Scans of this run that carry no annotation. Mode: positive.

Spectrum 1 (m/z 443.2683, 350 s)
strong (>30%): 398.3413 399.3442
medium (5-30%): 85.0277 129.0546 400.3444

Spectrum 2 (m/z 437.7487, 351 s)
strong (>30%): 398.3391
medium (5-30%): 85.0306 98.0953 129.0537 399.3433 400.3415
weak (<5%): 99.0991 112.0826 149.0651 151.0703 257.1083 397.7314 437.7499

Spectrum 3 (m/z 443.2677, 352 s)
strong (>30%): 398.3410 399.3452
medium (5-30%): 129.0550 400.3479

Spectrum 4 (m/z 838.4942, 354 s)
strong (>30%): 838.4951
medium (5-30%): 213.0967 223.1193 226.0782 384.1476
weak (<5%): 99.0416 120.0804 138.0311 171.1246 185.1634 271.0629 289.2154 325.1048 390.1853 518.2828 555.1750 632.6942 660.3575 718.4081 831.4413 835.4193 836.3104

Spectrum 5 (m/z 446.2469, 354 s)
strong (>30%): 398.3396 399.3449
medium (5-30%): 85.0310 87.0395 105.0692 106.0764 111.0483 119.0503 128.0571 129.0508 134.0631 154.0499 160.0750 161.1087 167.1244 169.0759 189.1233 256.1349 271.0606 400.3520 402.2856 446.2471

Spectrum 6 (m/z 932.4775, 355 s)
strong (>30%): 932.4783
medium (5-30%): 86.0038 112.0879 114.0330 119.0839 142.0903 147.0423 151.1369 163.0582 173.1411 215.1476 269.1327 271.0558 283.1309 285.1720 368.2072 410.2314 474.7025 549.1619 566.9681 688.6024 743.2410

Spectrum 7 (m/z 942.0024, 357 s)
strong (>30%): 938.5084 939.5126 942.0039
medium (5-30%): 85.0329 110.0699 129.1023 130.1076 173.1281 174.1001 177.0509 189.0784 201.1239 218.1489 219.1568 316.1981 331.2433 491.2695 542.1964 580.7719 653.8292 703.3633 933.0099

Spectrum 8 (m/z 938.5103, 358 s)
strong (>30%): 938.5105
medium (5-30%): 894.5208
weak (<5%): 96.0489 120.0844 129.0562 129.0980 148.0509 189.0770 201.1209 218.1465 230.0773 398.3467 706.4653 734.4488 821.4639 834.4703 895.5302 896.3117 896.5193 935.5442 935.5839 936.5490

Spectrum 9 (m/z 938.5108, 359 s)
strong (>30%): 938.5106
medium (5-30%): 129.0521 255.2091 383.3283 384.3430 421.1730 894.5201 895.5284 935.9966
weak (<5%): 86.0979 127.0372 159.1170 163.0600 168.0847 177.0615 241.1934 245.1288 609.4460 798.0829 827.3134 883.2634 935.1368

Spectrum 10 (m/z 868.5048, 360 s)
strong (>30%): 868.5045
medium (5-30%): 866.4938
weak (<5%): 86.0979 119.0514 122.0576 131.0687 134.0517 147.0469 159.0955 271.0541 281.0972 293.0961 314.1412 337.6555 418.1467 460.2499 468.2440 585.2669 722.9244 864.0223 864.5117 865.4987

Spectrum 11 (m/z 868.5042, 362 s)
strong (>30%): 868.5066
medium (5-30%): 87.0452 97.0317 185.1609 188.1082 201.1211 245.1300 255.2292 271.0617 354.1737 487.1869 522.8109 771.7133 864.5108 865.5096 866.1047 866.5101
weak (<5%): 157.0582 224.1097 299.1463 313.1785 615.3262

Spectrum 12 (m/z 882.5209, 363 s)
strong (>30%): 271.0589 882.5215
medium (5-30%): 103.0551 111.0413 121.0295 139.0915 147.0446 163.0955 169.1329 217.1369 229.1141 260.2117 595.2264 688.3439 705.3425 708.3663 725.1932 787.3513 848.1867 867.2692 875.1393 875.3805

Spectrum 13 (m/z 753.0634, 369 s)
strong (>30%): 86.0960 120.0796 129.1014 166.0863 186.1270 193.0964 217.1318 245.1274 265.1531 686.3953 744.3710 744.8807
medium (5-30%): 219.1530 221.0898 233.1718 237.1342 247.1423 344.1992 504.2735 510.2808 658.3947 745.3763

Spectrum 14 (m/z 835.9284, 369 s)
strong (>30%): 217.1342 230.0752 245.1284 265.1544 509.2778
medium (5-30%): 86.0953 120.0794 173.1481 218.1351 246.1278 247.1411 266.1609 271.0571 282.1788 344.1931 510.2768 511.2483 541.2252 629.8157 630.3257 631.3336 739.3926

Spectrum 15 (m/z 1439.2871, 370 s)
strong (>30%): 1439.2980
medium (5-30%): 91.0567 109.0792 125.0724 180.0906 360.1900 556.3428 685.0857 712.2562 909.3003 944.4197 954.7509 1314.3594 1322.8793 1385.9238 1401.3932 1401.5709 1408.4734 1429.8513 1432.6948 1432.9883 1433.1547

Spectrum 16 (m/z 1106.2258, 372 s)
strong (>30%): 116.0695 136.0746 1092.1979 1092.7273
medium (5-30%): 127.0424 157.0988 171.1104 187.1437 208.1061 217.1347 263.1378 271.0625 989.3960 1056.4592 1081.7393 1084.9554 1092.4556 1097.2369 1101.2239 1101.4773 1101.9847 1106.2385

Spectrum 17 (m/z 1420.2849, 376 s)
strong (>30%): 116.0727 1381.5970 1420.2942
medium (5-30%): 115.0502 117.0724 163.0599 218.1371 336.2210 361.1968 942.6791 1078.1824 1273.9591 1375.5660 1381.6593 1381.9498 1382.2786 1383.0002 1383.2665 1414.1119 1414.2388 1414.6877 1415.6422

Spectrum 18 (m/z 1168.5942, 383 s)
strong (>30%): 187.0680 200.1366 228.1360 246.0880 260.1977 357.1768 487.3257 542.2579 655.3381 673.3898 772.4514 773.4590 900.5131 901.5166 952.9610 999.5803 1000.5985 1075.4833 1112.6710 1140.0034 1168.5931
medium (5-30%): 211.1078

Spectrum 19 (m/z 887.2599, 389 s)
strong (>30%): 271.0593
medium (5-30%): 129.0528 175.1168 177.0614 253.1976 272.0631 300.1786 385.1899 404.1569 433.1146 466.8121 577.3959 699.9871 725.1954 726.2076 733.9359 824.1932 852.1458 879.1961 882.9852 883.9012 887.2477

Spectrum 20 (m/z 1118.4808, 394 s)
strong (>30%): 116.0706 136.0760 187.1449 229.1559
medium (5-30%): 109.1103 117.0747 143.1226 175.0695 197.1291 216.0992 1077.4501 1080.6075 1090.2185 1100.2704 1104.7380 1104.9734 1105.2021 1105.7611 1109.9491 1114.2356 1114.2557 1114.5172

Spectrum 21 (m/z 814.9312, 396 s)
strong (>30%): 120.0794 183.1107 185.1644 213.1613 229.1179 230.1189 258.1088 276.1358 357.1764 358.1384 405.1744 440.2085 448.7402 497.7634 522.2512 783.3718
medium (5-30%): 165.1077 228.1309 326.1700 388.1596 425.2391 570.2870

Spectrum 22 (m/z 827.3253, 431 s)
strong (>30%): 425.1558
medium (5-30%): 101.0704 116.0784 120.0831 203.0511 353.1675 426.1598
weak (<5%): 84.0438 88.0349 102.0583 103.0571 129.0831 167.0422 177.1022 205.0946 217.0841 221.0906 224.1095 229.1557 237.1285 515.1779 772.4972

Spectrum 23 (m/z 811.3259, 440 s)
strong (>30%): 425.1354
medium (5-30%): 409.1617 410.1632 426.1395 427.1366 428.1381

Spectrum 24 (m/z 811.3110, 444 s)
strong (>30%): 425.1356 426.1417
medium (5-30%): 171.1325 177.1023 409.1613 411.2148 427.1359
weak (<5%): 120.0885 136.1176 159.0913 245.1652 258.0703 335.2884 409.0966 428.0356 428.5129 429.2747 467.0185 473.9015 618.3381 765.3351 785.5889

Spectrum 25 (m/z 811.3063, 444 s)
strong (>30%): 425.1360 426.1387
medium (5-30%): 91.0547 93.0636 130.0735 132.0882 136.0874 175.1037 177.0993 192.0647 200.0424 292.1070 409.1600 410.1644 427.1357 427.1926 543.0750 548.3003 624.2504
weak (<5%): 120.0816 284.1689 800.6684

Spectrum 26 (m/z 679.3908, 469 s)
strong (>30%): 293.2079 409.1734 410.1837 622.0336
medium (5-30%): 115.9606 129.1093 183.0322 189.0390 212.1005 231.8246 293.3011 294.2098 295.2112 318.0402 321.2074 331.1253 339.2942 376.9383 407.1415 409.2655 457.4770 540.1367

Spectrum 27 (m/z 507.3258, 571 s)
strong (>30%): 507.3264
medium (5-30%): 89.0621 98.9863 127.0381 157.1328 213.9986 221.1546 223.0332 258.9494 270.3148 275.9702 277.0679 284.9304 287.1464 294.1394 304.9618 349.0060 358.1772 378.2171 381.2083 431.1593 475.2226

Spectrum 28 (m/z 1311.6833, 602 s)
strong (>30%): 552.4973 553.4985 598.1389
medium (5-30%): 115.0354 162.0743 175.0327 204.0927 261.0385 306.1263 324.1300 392.1952 553.7053 554.5049 599.1357 671.5077 760.1870 980.7040 1149.6459 1150.6373 1153.9307 1276.7148 1311.6799

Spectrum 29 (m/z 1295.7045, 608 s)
strong (>30%): 261.0352 536.5040 537.5046
medium (5-30%): 162.0799 219.0869 324.1220 474.0621 477.8925 487.1693 538.5143 598.1354 599.1429 712.8826 760.1959 766.2437 770.2889 1026.8970 1133.6335 1134.6377 1135.1368 1231.5808 1295.6909

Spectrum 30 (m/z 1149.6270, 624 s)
strong (>30%): 261.0367 552.4982 553.4992 598.1341
medium (5-30%): 162.0768 163.0855 164.0643 261.1104 262.2473 280.2599 298.2751 333.9135 437.0681 534.4815 554.4999 664.6201 1149.6282
weak (<5%): 177.1673 207.2063 263.2474 895.3056 1143.7604

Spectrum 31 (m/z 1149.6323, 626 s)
strong (>30%): 552.4980 553.5031
medium (5-30%): 162.0764 261.0369 554.5068 598.1390 1149.6312
weak (<5%): 262.0378 280.2643 298.2724 314.2692 599.1417

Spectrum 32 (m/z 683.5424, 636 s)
strong (>30%): 353.2667
medium (5-30%): 156.9459 225.0421 269.9357 354.2702 463.9126 622.0281 623.0326
weak (<5%): 147.0027 159.0779 201.9112 210.1187 214.0363 277.0017 305.2362 314.0811 315.0262 413.9772 482.8250 535.1666 621.1395 654.0574

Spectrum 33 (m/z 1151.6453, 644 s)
strong (>30%): 261.0401 554.5133 555.5147
medium (5-30%): 162.0754 264.2753 265.2516 282.2796 302.0766 459.0452 537.4993 556.5186 557.5237 598.1361 599.1383 620.1157 814.5407 824.1771 1029.9066 1151.6478
weak (<5%): 98.0351 300.3271 973.5507

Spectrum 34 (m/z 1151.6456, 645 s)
strong (>30%): 261.0367 554.5143 555.5155
medium (5-30%): 145.0517 162.0784 241.0699 247.0993 263.0677 282.2784 301.2871 437.0667 554.6033 554.7398 556.5159 598.1436 599.2302 614.4434 620.1214 665.6400 913.3997 935.6416 1151.6515

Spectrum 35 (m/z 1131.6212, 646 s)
strong (>30%): 162.0760 261.0381 262.2529 516.4763 517.4818 534.4875 535.4932 598.1326
medium (5-30%): 95.0848 245.2251 262.0364 518.4665 534.5585 536.4902 599.1313 776.4955 777.2298 777.5175 952.5333 953.5477 954.5663 1131.6237

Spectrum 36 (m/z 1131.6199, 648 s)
strong (>30%): 262.2531 516.4781 534.4849 535.4904
medium (5-30%): 162.0761 261.0370 263.2581 517.4789 518.4827 536.4977 598.1389 599.1387 776.5106 952.5343 953.5527 1131.6228
weak (<5%): 245.2254 296.2565 338.1112 437.0618

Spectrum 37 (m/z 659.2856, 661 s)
strong (>30%): 659.2877
medium (5-30%): 583.2455 639.3114
weak (<5%): 138.0546 295.1004 337.0275 338.0193 340.0198 391.1663 393.0763 394.0766 396.3287 471.1526 524.7125 526.1946 581.2398 582.2474 584.2438 637.3168 638.2997 640.3110 652.9241

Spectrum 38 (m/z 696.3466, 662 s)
strong (>30%): 581.2427 637.3014 659.2869
medium (5-30%): 337.0480 393.0844 525.1757 526.1836 582.2444 583.2488 638.3070 660.2829
weak (<5%): 81.0719 133.1094 147.1157 527.2330 601.0421 639.3134 658.9739 659.1905 663.4630 677.3121

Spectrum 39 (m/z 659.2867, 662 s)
strong (>30%): 659.2867
weak (<5%): 233.0949 247.2087 253.0672 262.0656 295.9633 311.0161 337.0295 391.1563 393.0919 395.0857 471.1196 526.1852 527.1726 581.1552 582.2467 583.2399 583.3190 584.2404 638.3218 639.3044 656.9289

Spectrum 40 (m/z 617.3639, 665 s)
strong (>30%): 95.0887 261.0358 269.9422 331.9540 351.9564 413.9804 475.9928 477.9876 540.0042 558.0181 602.0196
medium (5-30%): 85.0311 220.0768 243.9477 247.9315 249.9895 262.2601 280.2629 311.9566 330.0193 353.9828 415.9699

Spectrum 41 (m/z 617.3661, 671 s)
strong (>30%): 261.0394 540.0036
medium (5-30%): 121.9939 123.1143 123.9962 125.9910 127.9889 133.1049 168.0125 249.1132 266.0203 291.9441 308.0776 351.9547 393.9724 395.9702 411.9847 413.9777 475.9883 476.0276 508.8703 558.0078

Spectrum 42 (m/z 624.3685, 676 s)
strong (>30%): 622.0286
medium (5-30%): 393.9704 477.9896 540.0051 558.0153
weak (<5%): 331.9535 455.9873 475.9912

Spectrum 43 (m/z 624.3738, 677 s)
strong (>30%): 622.0285
medium (5-30%): 477.9915 540.0057 558.0156
weak (<5%): 393.9683 455.9868 475.9915

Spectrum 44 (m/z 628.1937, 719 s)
strong (>30%): 207.0319 223.0632 225.0444 267.0001 281.0509 285.0081 299.0637 355.0711
medium (5-30%): 209.0088 226.0393 268.9950 282.0531 286.0137 300.0595 341.0204 356.0681 357.0692 358.0670 359.0267 360.0393 371.0976 373.1099

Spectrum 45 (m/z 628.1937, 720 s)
strong (>30%): 223.0645 281.0506 285.0087 299.0621 341.0172 355.0706
medium (5-30%): 147.0627 207.0275 224.0672 225.0412 226.0458 227.0436 266.9984 286.0119 300.0613 356.0690 357.0704 358.0580 359.0279 360.0295 371.0999 372.1015

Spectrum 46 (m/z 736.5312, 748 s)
strong (>30%): 736.5307
medium (5-30%): 126.0505 158.0964 193.0819 249.9235 263.2354 284.8063 305.9419 574.4640 575.5415 689.9913
weak (<5%): 138.0546 163.1539 184.0721 184.8849 330.7890 346.7958 537.5245 549.5031 551.3217

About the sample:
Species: Solanum tuberosum
Acquired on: maXis Impact
Study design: Metabolites of potato tubers were profiled by C18 LC-MS/MS in positive mode. Six potato types with white, red or purple flesh were compared after six processing methods (raw, baked, fried, chipped, microwaved, steamed), with three replicates each.
Method: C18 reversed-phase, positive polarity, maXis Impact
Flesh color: Red
Material: potato tuber
Treatment: Fries
Strain: Mountain Rose
Data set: Potato Metabolites - C18-LC-MS/MS - Positive Polarity
